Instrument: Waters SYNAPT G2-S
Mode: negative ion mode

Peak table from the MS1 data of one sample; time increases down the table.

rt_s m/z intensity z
22 791.426 3.1e2 -
25 431.174 2.0e2 -
28 290.138 1.3e2 -
36 475.155 3.2e2 -
36 253.109 3.1e2 -
36 283.117 2.9e2 -
36 241.110 2.9e2 -
36 469.265 2.3e2 -
36 313.198 2.2e2 -
36 351.208 1.8e2 -
36 349.195 1.7e2 -
39 333.196 2.5e2 -
39 353.152 1.8e2 -
39 269.176 1.5e2 -
39 443.285 1.4e2 -
39 379.170 1.4e2 -
42 251.132 2.4e2 -
42 293.139 1.7e2 -
42 349.234 1.7e2 -
42 244.988 1.1e2 -
45 313.234 3.3e2 -
45 387.273 2.5e2 -
45 269.138 1.7e2 -
45 323.146 1.7e2 -
45 309.202 1.5e2 -
45 214.150 1.2e2 -
48 223.139 3.4e2 -
51 311.218 3.3e2 -
51 499.339 1.6e2 -
51 249.981 1.3e2 -
54 391.238 3.5e2 -
54 154.071 2.0e2 -
54 243.162 1.5e2 -
54 147.974 1.2e2 -
57 485.255 3.2e2 -
57 379.149 2.9e2 -
57 529.276 2.7e2 -
57 180.920 2.3e2 -
57 240.028 1.9e2 -
57 189.939 1.9e2 -
